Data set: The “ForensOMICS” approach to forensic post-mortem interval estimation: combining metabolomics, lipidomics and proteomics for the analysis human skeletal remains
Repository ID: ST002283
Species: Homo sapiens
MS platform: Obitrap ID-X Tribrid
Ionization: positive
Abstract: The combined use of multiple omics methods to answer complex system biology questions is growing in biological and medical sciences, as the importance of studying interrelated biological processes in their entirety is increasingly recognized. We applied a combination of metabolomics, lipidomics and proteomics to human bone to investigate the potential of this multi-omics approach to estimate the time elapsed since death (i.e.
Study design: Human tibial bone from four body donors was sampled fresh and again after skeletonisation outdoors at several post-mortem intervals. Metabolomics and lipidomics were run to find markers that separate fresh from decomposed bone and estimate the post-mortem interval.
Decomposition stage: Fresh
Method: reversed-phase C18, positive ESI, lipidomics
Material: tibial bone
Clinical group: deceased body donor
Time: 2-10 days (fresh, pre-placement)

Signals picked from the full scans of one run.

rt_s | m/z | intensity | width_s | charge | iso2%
225 | 413.267 | 6.7e5 | 4 | 1 | -
225 | 821.569 | 6.6e5 | 4 | - | -
225 | 843.586 | 6.6e5 | 21 | - | -
225 | 778.546 | 6.4e5 | 4 | - | -
225 | 879.610 | 6.4e5 | 3 | - | -
225 | 901.624 | 5.2e5 | 5 | - | -
225 | 1008.736 | 5.1e5 | 6 | - | -
225 | 670.524 | 4.8e5 | 5 | 1 | -
225 | 580.429 | 3.9e5 | 6 | - | -
225 | 923.636 | 3.6e5 | 3 | 1 | -
225 | 714.550 | 3.5e5 | 6 | - | -
225 | 758.576 | 3.4e5 | 5 | 1 | -
225 | 887.610 | 3.3e5 | 6 | - | -
225 | 1020.767 | 3.2e5 | 2 | - | -
225 | 479.373 | 3.1e5 | 6 | - | -
225 | 710.556 | 3.8e5 | 4 | 1 | -
226 | 939.594 | 4.6e5 | 6 | 1 | -
226 | 774.562 | 4.0e5 | 8 | 1 | -
226 | 640.513 | 3.3e5 | 7 | 1 | -
227 | 854.633 | 4.9e5 | 12 | - | -
227 | 666.530 | 1.6e6 | 10 | - | -
227 | 531.387 | 9.8e5 | 6 | 1 | -
227 | 672.489 | 9.5e5 | 12 | - | -
227 | 575.413 | 6.5e5 | 10 | - | -
227 | 517.371 | 5.0e5 | 12 | - | -
227 | 997.694 | 4.0e5 | 2 | - | -
227 | 703.474 | 3.8e5 | 5 | - | -
227 | 777.574 | 3.3e5 | 6 | - | -
227 | 707.492 | 3.3e5 | 9 | - | -
227 | 488.361 | 3.3e5 | 13 | - | -
227 | 828.617 | 3.3e5 | 12 | - | -
227 | 699.522 | 3.1e5 | 16 | - | -
228 | 440.327 | 5.1e5 | 6 | - | -
228 | 619.439 | 5.1e5 | 12 | - | -
229 | 667.533 | 6.2e5 | 10 | - | -
230 | 416.374 | 1.4e6 | 6 | - | -
230 | 418.345 | 5.5e5 | 5 | 1 | 34
230 | 393.298 | 4.1e5 | 7 | - | -
230 | 990.722 | 3.8e5 | 10 | - | -
230 | 731.544 | 3.5e5 | 10 | - | -
